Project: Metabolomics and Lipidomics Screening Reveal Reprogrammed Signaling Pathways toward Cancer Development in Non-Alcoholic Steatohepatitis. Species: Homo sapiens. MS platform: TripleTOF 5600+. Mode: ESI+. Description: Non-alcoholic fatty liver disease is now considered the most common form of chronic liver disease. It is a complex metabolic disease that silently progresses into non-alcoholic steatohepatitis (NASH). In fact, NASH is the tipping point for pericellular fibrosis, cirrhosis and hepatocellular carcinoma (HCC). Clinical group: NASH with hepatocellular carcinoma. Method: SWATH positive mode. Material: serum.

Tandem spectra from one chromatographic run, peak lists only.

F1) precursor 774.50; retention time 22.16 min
#ProductMz	rel. int.
771.500	6997
769.517	4050
767.484	3301
765.532	4033
763.558	5190
762.585	4370
761.581	9741
760.581	10000
759.487	6836
759.228	3733
757.484	3774
754.523	3667
753.507	4329
751.460	4143

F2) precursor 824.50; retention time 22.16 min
#ProductMz	rel. int.
821.580	4116
817.548	8311
816.559	6172
815.549	10000
814.579	5918
812.588	4153
811.531	5386
810.597	3977
809.530	5454
805.591	6167
805.509	5703
804.598	7485
804.496	4277
803.494	9824

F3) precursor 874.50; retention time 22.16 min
#ProductMz	rel. int.
871.612	4265
870.608	6362
869.588	3003
863.589	2776
861.529	2781
859.586	4231
858.598	3506
856.610	4622
855.565	6211
854.566	3755
853.555	6255
852.569	7451
851.555	10000
851.265	2827

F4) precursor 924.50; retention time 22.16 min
#ProductMz	rel. int.
922.028	6514
917.553	5005
916.630	7178
915.624	5645
914.645	10000
913.573	6299
912.572	6694
911.620	4976
909.543	9502
909.266	6279
905.624	7109
900.525	5991
507.287	7275
491.314	5254

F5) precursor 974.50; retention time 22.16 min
#ProductMz	rel. int.
969.602	4929
962.706	3245
955.631	5073
954.636	5693
953.628	4727
547.264	4043
545.243	5029
541.265	3235
527.293	3643
525.282	3967
523.256	7998
508.291	3398
507.284	10000
505.326	3953

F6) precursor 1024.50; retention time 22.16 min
#ProductMz	rel. int.
1021.637	7632
1018.679	5986
1013.568	5249
1011.592	5068
1007.613	5215
1006.725	6665
1003.583	6489
595.317	5830
581.363	6030
579.342	10000
577.390	8203
569.307	5283
563.218	5400
541.391	7280

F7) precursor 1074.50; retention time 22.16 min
#ProductMz	rel. int.
1069.649	4980
1063.665	8130
1061.647	6055
1058.665	4646
1055.584	6304
615.351	5151
577.377	8916
562.412	5034
561.408	10000
557.366	7412
543.235	5620
537.416	4812
533.379	5083
521.416	5605

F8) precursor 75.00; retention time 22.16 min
#ProductMz	rel. int.
73.066	486
72.082	589
70.067	858
69.045	1378
67.054	546
65.038	578
61.034	1114
60.045	2389
59.050	10000
56.048	605
55.053	673
53.038	1099
53.002	1760
51.025	634

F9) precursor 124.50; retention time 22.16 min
#ProductMz	rel. int.
122.097	8945
121.031	5498
118.087	7822
114.091	4043
109.011	5093
108.081	7515
107.074	5122
106.065	4980
93.058	4951
77.039	5933
73.065	5479
65.040	7686
59.050	10000
58.066	4734

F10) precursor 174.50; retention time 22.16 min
#ProductMz	rel. int.
170.100	1188
163.041	1193
159.158	1403
158.155	10000
158.101	1344
149.024	3723
135.105	1940
102.092	1167
93.070	1628
91.055	1255
81.070	1145
79.054	1285
73.064	1282
57.069	1204

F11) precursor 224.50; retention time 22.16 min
#ProductMz	rel. int.
205.158	10000
163.147	7515
149.095	2908
149.022	5405
145.100	2275
135.080	3225
131.083	2549
121.099	3135
107.084	3875
93.069	7104
91.053	3132
81.069	3027
79.053	3054
67.053	3296

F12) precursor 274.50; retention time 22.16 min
#ProductMz	rel. int.
271.281	948
270.278	4883
256.298	393
251.197	684
205.084	626
158.151	988
150.025	1320
149.022	10000
121.100	441
95.084	684
81.068	878
71.084	402
67.053	728
57.069	617

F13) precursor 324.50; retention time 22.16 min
#ProductMz	rel. int.
319.280	2465
315.251	4531
313.369	1732
313.273	1971
312.365	10000
297.278	3237
279.232	2234
270.281	1412
241.182	3198
185.118	3181
149.131	1451
147.080	1602
133.100	1510
121.101	2179

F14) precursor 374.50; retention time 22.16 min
#ProductMz	rel. int.
372.350	6504
365.296	2676
363.299	4436
357.272	3367
355.071	2180
354.340	3757
343.269	2452
340.360	2671
337.307	2488
319.296	2258
149.024	10000
133.096	2329
106.086	2100
81.070	1937

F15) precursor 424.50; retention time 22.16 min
#ProductMz	rel. int.
421.334	2588
420.332	1674
419.321	2512
417.335	2362
413.342	3552
412.330	1615
411.326	4426
405.341	4395
403.353	4749
401.341	2139
389.338	2325
387.325	3992
385.308	1835
171.138	10000

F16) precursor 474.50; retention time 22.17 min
#ProductMz	rel. int.
469.328	6006
467.370	3413
465.368	6128
457.363	3708
449.359	3855
448.350	3853
447.345	10000
431.353	5112
429.336	3979
413.340	2988
411.325	4060
403.355	3628
223.168	9980
205.158	3145

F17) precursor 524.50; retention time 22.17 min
#ProductMz	rel. int.
522.426	3740
521.421	6382
519.403	3364
517.385	3254
515.373	2651
505.331	2236
504.412	3164
503.409	6509
502.397	8774
501.395	10000
485.402	2920
483.385	2218
467.390	2185
465.373	3831

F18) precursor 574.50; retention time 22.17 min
#ProductMz	rel. int.
563.418	1593
562.411	3918
561.407	10000
560.383	2281
559.375	5469
558.363	6768
557.359	5571
555.346	1774
554.389	1254
553.383	2979
551.371	1406
522.424	1177
521.419	2930
503.407	1235

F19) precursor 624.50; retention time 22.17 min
#ProductMz	rel. int.
621.421	5239
616.458	4275
615.461	9160
613.442	7407
611.446	5195
609.469	4678
607.445	7690
606.418	4595
605.415	10000
604.408	4399
603.402	8276
601.389	5825
591.460	4219
575.467	5444

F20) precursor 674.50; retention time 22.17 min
#ProductMz	rel. int.
671.411	2173
665.441	5024
664.456	5513
663.447	10000
662.409	2666
661.401	5254
659.406	3735
657.430	2250
653.423	3301
652.452	3540
651.453	6060
650.443	3972
607.383	2969
551.330	2351

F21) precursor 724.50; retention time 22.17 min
#ProductMz	rel. int.
721.490	6177
719.486	6621
717.471	3977
716.540	4360
715.458	5146
713.476	3870
709.466	4587
705.470	5630
703.547	3398
703.439	6182
702.421	5098
701.422	10000
467.372	2949
453.356	3684

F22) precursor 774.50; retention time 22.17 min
#ProductMz	rel. int.
770.529	4087
769.510	6016
767.504	4880
765.508	3955
762.583	3721
761.581	10000
760.576	9453
760.222	4116
759.578	3943
759.474	6343
759.223	4231
758.227	4001
757.473	4053
756.497	3479

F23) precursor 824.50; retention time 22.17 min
#ProductMz	rel. int.
818.578	4536
817.561	8979
816.573	6089
815.547	10000
814.561	6719
813.572	4089
811.521	8955
810.580	4392
805.576	6772
804.597	5010
804.525	5850
803.497	7412
801.545	5479
800.584	4370

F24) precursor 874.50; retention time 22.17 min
#ProductMz	rel. int.
871.574	3909
870.614	5684
869.556	3447
865.561	3384
863.596	3081
860.568	2272
858.590	3577
857.564	3071
855.552	5688
854.572	2915
853.559	5483
852.552	4468
851.554	10000
851.240	3269

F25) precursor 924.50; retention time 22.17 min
#ProductMz	rel. int.
921.539	7021
914.642	10000
913.613	4863
912.540	5996
911.602	4146
909.542	5859
907.549	4404
907.257	5830
904.552	4824
903.536	5391
901.574	7798
507.289	4792
491.310	4189
469.324	4502

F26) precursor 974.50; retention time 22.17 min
#ProductMz	rel. int.
971.531	2491
967.590	2126
956.633	2338
955.642	2549
954.629	2335
953.631	4458
545.242	4084
525.280	3743
524.257	2175
523.255	7432
515.372	2737
509.296	2671
508.292	2776
507.286	10000

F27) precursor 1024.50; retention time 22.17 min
#ProductMz	rel. int.
1017.602	9888
1013.752	6396
1013.588	8984
1009.700	6143
595.315	7373
581.355	6489
580.341	5967
579.337	9658
577.379	7305
562.414	7217
561.407	9185
561.213	10000
559.383	7178
531.323	6040

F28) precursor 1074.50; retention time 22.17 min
#ProductMz	rel. int.
1071.728	5942
1068.681	4377
1067.754	4756
1066.685	3596
1064.699	4351
1061.683	6421
621.348	4043
615.349	6763
577.390	8154
561.410	10000
558.374	5488
557.366	6582
543.241	6450
521.419	6494

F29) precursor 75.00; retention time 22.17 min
#ProductMz	rel. int.
73.063	682
72.080	1174
70.064	803
69.043	1821
65.038	429
61.027	831
60.080	329
60.043	1472
59.048	10000
58.066	497
54.004	336
53.037	1049
53.002	1411
51.024	532

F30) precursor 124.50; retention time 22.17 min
#ProductMz	rel. int.
122.097	5200
121.027	3042
120.085	2284
118.088	4697
108.082	5654
106.067	2321
103.057	2334
93.057	3882
91.055	2546
77.039	3242
73.066	5488
65.039	5942
59.050	10000
58.066	2739

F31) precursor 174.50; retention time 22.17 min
#ProductMz	rel. int.
172.109	1003
170.098	995
159.158	1166
158.154	10000
158.099	1199
150.124	1053
149.023	3340
135.104	2073
133.101	1171
117.063	979
107.081	959
102.090	1355
91.053	1111
73.064	1581

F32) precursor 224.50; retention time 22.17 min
#ProductMz	rel. int.
220.180	2812
205.158	10000
187.147	3457
163.147	7847
149.095	3699
149.022	4048
135.079	3857
121.100	3237
107.083	3577
93.068	6812
91.053	3037
81.069	2734
79.053	3608
67.053	3171

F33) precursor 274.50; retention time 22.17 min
#ProductMz	rel. int.
271.284	1191
270.281	4673
256.298	626
251.200	637
205.086	604
158.154	905
150.026	1924
149.022	10000
121.027	396
109.100	364
95.084	715
81.068	787
67.053	616
57.069	703

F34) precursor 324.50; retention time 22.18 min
#ProductMz	rel. int.
319.285	2162
315.251	3311
313.371	1876
312.364	10000
307.253	1832
297.282	2390
281.247	1777
270.279	2157
241.181	2683
185.117	3308
139.114	1809
133.098	1836
121.102	2024
95.087	1744

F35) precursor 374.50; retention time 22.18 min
#ProductMz	rel. int.
372.345	7197
363.301	4712
361.286	3684
357.277	2922
355.072	2659
354.336	2791
343.262	3386
340.354	2441
338.337	2466
337.314	2949
319.298	2522
151.097	3118
149.022	10000
106.085	2878

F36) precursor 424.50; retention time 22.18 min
#ProductMz	rel. int.
421.331	2554
419.324	3374
417.335	3123
414.336	1954
413.338	3821
412.326	2172
411.325	6138
405.345	5088
403.354	5312
401.341	2350
391.334	1912
389.339	2283
387.323	4531
171.137	10000

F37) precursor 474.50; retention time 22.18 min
#ProductMz	rel. int.
469.329	7056
467.373	3645
465.367	7202
457.362	4360
449.360	4268
448.349	3174
447.346	9795
431.352	5435
429.336	4299
411.325	3538
403.355	4790
223.168	10000
205.158	3501
163.147	3462

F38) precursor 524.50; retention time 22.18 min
#ProductMz	rel. int.
522.420	3538
521.415	6299
519.400	3452
517.381	2932
515.368	2476
504.409	3306
503.404	5923
502.395	4563
501.390	10000
485.396	2793
483.380	2365
467.385	2324
465.371	3687
391.355	1840

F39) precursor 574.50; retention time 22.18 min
#ProductMz	rel. int.
563.424	1874
562.414	3875
561.410	10000
560.385	2228
559.378	5093
558.364	2959
557.361	5928
555.350	2368
554.389	1283
553.387	3247
551.369	1433
522.423	998
521.421	2698
503.412	1066

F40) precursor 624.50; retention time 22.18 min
#ProductMz	rel. int.
621.419	5317
615.461	9722
614.447	5464
613.447	8657
610.188	5054
609.470	5522
607.447	7866
606.415	5137
605.421	10000
604.409	4521
603.410	7842
601.389	7041
591.461	4504
575.470	6328

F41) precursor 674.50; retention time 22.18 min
#ProductMz	rel. int.
671.413	2053
669.397	3120
666.442	2081
665.444	4880
664.453	5488
663.447	10000
662.412	1962
661.409	4417
653.430	2905
652.453	2825
651.455	7529
650.445	3999
607.394	2651
551.325	2233

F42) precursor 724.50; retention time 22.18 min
#ProductMz	rel. int.
722.516	4402
721.493	7109
719.480	6318
718.531	4192
717.546	4390
717.466	4111
716.545	4387
715.436	7046
708.491	4736
707.431	4214
705.463	6841
703.531	4639
702.402	4539
701.412	10000

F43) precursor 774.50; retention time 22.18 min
#ProductMz	rel. int.
772.539	2917
771.529	5142
767.513	3677
766.689	2722
766.523	3220
762.586	3872
761.580	9370
760.576	10000
759.553	2837
759.467	5825
758.228	2874
757.540	3408
755.522	2744
743.581	2803

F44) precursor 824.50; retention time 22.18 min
#ProductMz	rel. int.
818.583	3953
817.553	8433
816.593	3352
815.547	7705
814.567	5200
813.561	6509
812.580	3994
811.536	4534
809.558	3396
805.604	6475
804.611	5283
804.511	4517
803.497	10000
801.594	3794

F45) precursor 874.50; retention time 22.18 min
#ProductMz	rel. int.
871.574	2181
870.615	3364
869.573	1888
866.522	1913
865.574	2629
861.566	2090
860.667	2080
857.548	1829
855.551	5283
854.563	2123
853.574	5669
852.553	4780
852.261	1907
851.549	10000

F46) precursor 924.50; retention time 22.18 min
#ProductMz	rel. int.
922.029	7012
917.639	4033
916.630	5273
915.635	4036
914.630	10000
912.648	3728
912.575	5591
911.538	6382
902.577	4321
507.284	5112
503.305	3467
491.308	5371
489.350	4797
469.330	3796

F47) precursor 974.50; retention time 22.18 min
#ProductMz	rel. int.
972.615	2524
971.635	3481
969.586	4668
968.614	2583
961.660	2656
955.620	4553
954.680	2334
954.604	3447
545.244	5273
527.277	2347
525.275	4146
524.266	4092
523.258	10000
507.281	8755

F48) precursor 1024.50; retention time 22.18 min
#ProductMz	rel. int.
1019.654	5322
1012.535	7861
1011.610	6479
1009.569	7241
1008.516	5679
1005.724	5093
1002.728	5054
1001.689	9224
599.371	10000
597.331	8018
579.340	7310
567.287	5601
561.408	6733
503.324	7769

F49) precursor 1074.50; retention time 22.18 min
#ProductMz	rel. int.
1069.667	8896
1067.649	10000
1066.652	9316
1065.681	8452
1060.661	9731
1053.545	6836
1052.642	6621
1051.584	6406
617.313	9653
615.343	9443
561.420	7759
557.361	6606
545.250	6533
543.246	7148

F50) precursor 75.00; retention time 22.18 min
#ProductMz	rel. int.
72.081	521
70.066	856
69.045	1958
65.038	991
61.029	1274
60.081	507
60.045	2317
59.050	10000
58.065	402
58.029	409
56.052	383
53.040	600
53.003	1333
51.023	438

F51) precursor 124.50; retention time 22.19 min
#ProductMz	rel. int.
122.093	4839
121.029	3098
118.085	2383
114.089	2235
109.009	2803
108.079	4795
93.057	3206
91.053	3572
79.053	2900
77.036	3562
73.064	4971
65.038	5522
59.048	10000
58.064	2308

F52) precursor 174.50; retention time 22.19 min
#ProductMz	rel. int.
170.095	952
163.134	1366
159.157	1432
158.152	10000
158.093	1967
157.084	825
149.024	2379
135.103	2249
107.083	825
102.090	1512
93.065	1068
91.053	1160
73.064	2004
57.069	1041

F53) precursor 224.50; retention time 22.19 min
#ProductMz	rel. int.
220.182	2690
205.158	10000
163.146	6841
149.094	2937
149.022	6548
135.078	2742
121.099	4087
107.085	4158
95.085	3110
93.069	7114
91.052	3049
81.069	3086
79.052	3801
67.053	3257

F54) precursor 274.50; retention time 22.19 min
#ProductMz	rel. int.
271.285	877
270.281	4377
251.200	652
205.087	484
158.154	806
150.027	1158
149.024	10000
135.117	535
133.100	430
121.102	429
95.085	757
81.070	988
67.054	881
57.070	691

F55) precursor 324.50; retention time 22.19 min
#ProductMz	rel. int.
315.252	4915
313.366	2842
313.275	2493
312.365	10000
307.264	2305
304.301	2365
297.278	3403
295.230	3115
279.233	2747
241.183	3921
185.119	3882
139.111	2844
121.101	2131
81.071	2174

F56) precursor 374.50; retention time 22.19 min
#ProductMz	rel. int.
372.345	5918
369.307	2642
363.298	5317
357.283	4568
355.069	2654
354.337	2325
343.262	4080
336.328	2961
311.294	2085
151.098	3281
149.022	10000
106.085	2603
95.083	2339
81.069	2372

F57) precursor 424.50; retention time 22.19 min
#ProductMz	rel. int.
421.347	2759
420.325	2434
419.322	4331
417.334	3552
413.338	4500
412.329	2532
411.325	7930
405.342	6118
404.355	2805
403.353	6060
401.337	3198
389.339	3059
387.326	5122
171.136	10000

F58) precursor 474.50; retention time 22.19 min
#ProductMz	rel. int.
469.329	5532
467.372	3857
465.369	5518
457.363	3933
449.363	4065
448.351	3958
447.348	9346
431.353	5640
429.338	4014
421.364	4346
411.325	3640
403.356	5625
223.168	10000
205.158	3582

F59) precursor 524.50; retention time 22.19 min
#ProductMz	rel. int.
522.422	3535
521.417	6270
519.402	3403
517.383	2791
515.368	2341
505.325	1923
504.410	3164
503.405	6167
502.395	4504
501.391	10000
485.396	2810
467.385	2170
465.371	3792
391.355	1898

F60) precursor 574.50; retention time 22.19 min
#ProductMz	rel. int.
563.421	1633
562.413	3862
561.409	10000
560.385	2032
559.379	4302
558.367	6172
557.361	5283
555.352	1809
554.388	1360
553.385	3079
539.434	1460
522.424	2089
521.419	4011
503.409	1746
